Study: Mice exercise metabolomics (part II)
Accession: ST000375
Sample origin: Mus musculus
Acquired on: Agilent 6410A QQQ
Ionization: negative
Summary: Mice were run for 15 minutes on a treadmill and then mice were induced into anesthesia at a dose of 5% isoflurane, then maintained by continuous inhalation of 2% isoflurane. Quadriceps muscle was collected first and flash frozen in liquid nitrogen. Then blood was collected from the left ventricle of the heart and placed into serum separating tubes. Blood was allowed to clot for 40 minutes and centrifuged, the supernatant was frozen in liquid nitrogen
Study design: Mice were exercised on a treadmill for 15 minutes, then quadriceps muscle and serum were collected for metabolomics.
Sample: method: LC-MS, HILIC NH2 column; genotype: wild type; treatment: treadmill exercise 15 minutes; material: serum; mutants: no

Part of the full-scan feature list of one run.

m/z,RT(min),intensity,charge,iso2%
347.041,22.73,8.5e2,-,-
337.903,22.75,1.5e3,-,-
195.816,22.75,1.5e3,-,-
132.943,22.77,1.0e3,-,-
156.951,22.77,8.7e2,-,-
330.921,22.80,2.4e3,-,-
157.129,22.80,1.5e3,-,-
194.914,22.80,1.3e3,-,-
313.910,22.80,1.1e3,-,-
310.909,22.82,1.8e3,-,-
160.843,22.82,1.5e3,-,-
155.950,22.82,1.0e3,-,-
518.848,22.82,9.6e2,-,-
234.925,22.83,3.0e3,-,-
194.909,22.83,1.6e3,-,-
335.905,22.85,1.7e3,-,-
331.919,22.85,8.9e2,-,-
156.947,22.85,8.6e2,-,-
518.852,22.87,9.5e2,-,-
289.909,22.88,8.6e2,-,-
274.887,22.90,8.5e2,-,-
397.871,22.92,1.0e3,-,-
311.911,22.93,1.6e3,-,-
283.266,22.93,1.6e3,-,-
259.922,22.93,1.5e3,-,-
274.882,22.93,8.6e2,-,-
160.846,22.95,1.3e3,-,-
297.829,22.95,1.1e3,-,-
313.908,22.95,1.0e3,-,-
199.808,22.97,1.1e3,-,-
208.073,22.98,9.6e2,-,-
372.973,23.00,1.4e3,-,-
156.951,23.00,9.0e2,-,-
276.938,23.02,1.1e3,-,-
347.044,23.03,1.0e3,-,-
259.927,23.05,1.5e3,-,-
214.920,23.05,1.4e3,-,-
196.909,23.05,1.4e3,-,-
193.058,23.05,8.1e2,-,-
214.917,23.07,1.4e3,-,-
116.965,23.07,8.4e2,-,-
247.047,23.08,3.0e3,-,-
260.924,23.08,1.1e3,-,-
174.957,23.10,2.5e3,-,-
364.895,23.10,2.3e3,-,-
195.816,23.10,1.4e3,-,-
313.912,23.10,1.2e3,-,-
257.824,23.10,1.1e3,-,-
414.874,23.13,8.2e2,-,-
397.866,23.15,9.6e2,-,-
364.892,23.18,2.4e3,-,-
310.905,23.18,1.9e3,-,-
337.901,23.18,1.8e3,-,-
292.894,23.20,2.8e3,-,-
398.867,23.20,8.1e2,-,-
372.979,23.22,1.4e3,-,-
219.851,23.22,1.0e3,-,-
176.049,23.23,1.2e3,-,-
248.975,23.23,1.0e3,-,-
132.944,23.23,8.9e2,-,-
330.922,23.25,2.7e3,-,-
337.905,23.25,1.7e3,-,-
197.816,23.25,1.2e3,-,-
197.811,23.27,1.6e3,-,-
196.910,23.28,1.1e3,-,-
260.925,23.30,1.1e3,-,-
230.923,23.30,8.2e2,-,-
396.869,23.32,2.7e3,-,-
174.961,23.32,2.4e3,-,-
332.920,23.32,1.4e3,-,-
191.028,23.32,1.3e3,-,-
155.954,23.32,1.1e3,-,-
199.807,23.32,9.5e2,-,-
208.075,23.32,8.5e2,-,-
285.101,23.33,9.7e2,-,-
395.874,23.35,8.3e2,-,-
259.923,23.37,1.5e3,-,-
230.918,23.37,8.1e2,-,-
276.935,23.38,1.2e3,-,-
261.060,23.38,1.1e3,-,-
439.878,23.38,9.9e2,-,-
156.947,23.40,9.3e2,-,-
249.040,23.42,1.6e3,-,-
255.825,23.42,1.2e3,-,-
191.023,23.43,1.9e3,-,-
208.072,23.43,9.7e2,-,-
173.960,23.45,2.2e3,-,-
272.887,23.45,1.3e3,-,-
156.950,23.45,1.2e3,-,-
297.825,23.45,1.1e3,-,-
335.906,23.47,1.9e3,-,-
338.905,23.48,1.4e3,-,-
260.922,23.50,1.3e3,-,-
155.950,23.52,1.3e3,-,-
198.958,23.52,1.1e3,-,-
372.973,23.53,1.4e3,-,-
176.048,23.53,1.3e3,-,-
157.126,23.53,1.2e3,-,-
332.917,23.57,1.2e3,-,-
208.077,23.57,8.4e2,-,-
